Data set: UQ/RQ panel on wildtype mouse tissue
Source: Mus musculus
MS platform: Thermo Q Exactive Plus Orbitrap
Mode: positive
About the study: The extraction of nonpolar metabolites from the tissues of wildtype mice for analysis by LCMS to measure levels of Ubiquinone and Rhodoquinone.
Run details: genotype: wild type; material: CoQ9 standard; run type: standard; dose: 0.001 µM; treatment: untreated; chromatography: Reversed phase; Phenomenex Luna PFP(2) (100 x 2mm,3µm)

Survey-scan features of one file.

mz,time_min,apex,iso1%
705.5,0.80,1.1e4,46
630.6,0.80,1.4e4,34
834.6,0.81,4.5e4,-
909.5,0.81,3.9e4,-
625.5,0.81,1.6e4,-
605.5,0.81,9.5e3,53
660.5,0.82,2.9e4,39
616.5,0.82,1.4e4,35
629.5,0.82,4.8e4,-
762.6,0.82,6.5e4,-
909.5,0.83,3.8e4,-
651.5,0.83,1.5e4,-
884.6,0.83,1.2e4,-
625.5,0.83,1.6e4,-
616.5,0.84,3.2e4,33
603.5,0.84,2.1e4,-
846.5,0.84,9.3e3,65
840.6,0.85,2.7e4,48
612.2,0.85,1.1e4,-
602.5,0.85,9.1e3,-
601.5,0.87,1.9e4,-
630.6,0.87,1.5e4,38
762.6,0.87,7.0e4,-
862.6,0.87,1.4e4,-
603.5,0.88,2.2e4,43
824.6,0.88,1.4e4,74
605.5,0.88,9.6e3,-
816.7,0.89,3.3e4,31
688.6,0.89,2.0e4,49
619.5,0.89,1.6e4,38
839.6,0.89,1.1e4,-
626.5,0.89,1.0e4,-
625.5,0.90,1.8e4,-
603.5,0.90,2.2e4,-
708.5,0.91,6.7e4,45
603.5,0.91,2.0e4,-
625.5,0.92,1.7e4,-
664.5,0.92,6.8e4,-
604.5,0.92,9.9e3,-
854.6,0.92,1.4e4,-
629.5,0.93,4.6e4,-
909.5,0.93,4.3e4,-
620.4,0.93,2.8e4,-
605.5,0.93,9.5e3,-
817.7,0.93,9.3e3,-
603.5,0.94,2.2e4,-
625.5,0.94,2.0e4,-
620.4,0.94,5.3e4,-
774.6,0.94,1.6e4,-
605.5,0.94,1.2e4,43
814.7,0.95,4.8e4,-
602.5,0.95,9.8e3,-
762.6,0.95,6.7e4,-
817.7,0.95,1.1e4,-
838.6,0.96,1.1e4,-
774.6,0.96,1.5e4,-
656.5,0.96,9.9e3,40
683.4,0.96,9.4e3,-
605.5,0.97,9.6e3,-
909.5,0.98,3.9e4,-
767.5,0.98,1.3e4,-
605.5,0.98,9.6e3,-
766.5,0.99,3.0e4,-
813.7,0.99,5.3e4,-
603.5,0.99,2.3e4,-
625.5,0.99,1.9e4,-
774.6,0.99,1.7e4,-
601.5,1.00,1.7e4,-
722.5,1.00,3.2e4,46
639.4,1.00,1.1e4,-
817.7,1.00,1.0e4,-
603.5,1.01,2.0e4,43
625.5,1.01,1.6e4,-
605.5,1.02,9.4e3,-
688.5,1.02,1.4e4,36
617.4,1.02,1.1e4,-
909.5,1.03,3.8e4,-
684.2,1.03,2.4e4,-
678.5,1.03,3.8e4,-
630.6,1.03,1.6e4,34
625.5,1.03,1.6e4,-
605.5,1.04,9.1e3,-
629.5,1.04,4.2e4,-
678.5,1.05,3.8e4,46
644.5,1.05,1.6e4,40
625.5,1.05,1.6e4,-
604.5,1.05,9.2e3,-
722.5,1.06,1.5e4,-
862.6,1.06,1.3e4,-
601.5,1.06,1.8e4,-
629.5,1.07,4.6e4,33
634.5,1.07,3.8e4,47
774.6,1.07,1.9e4,-
817.7,1.07,1.1e4,-
603.5,1.07,2.4e4,-
630.5,1.08,1.4e4,-
651.5,1.08,1.3e4,-
909.5,1.08,3.7e4,-
625.5,1.08,1.7e4,-
912.6,1.08,9.0e3,-
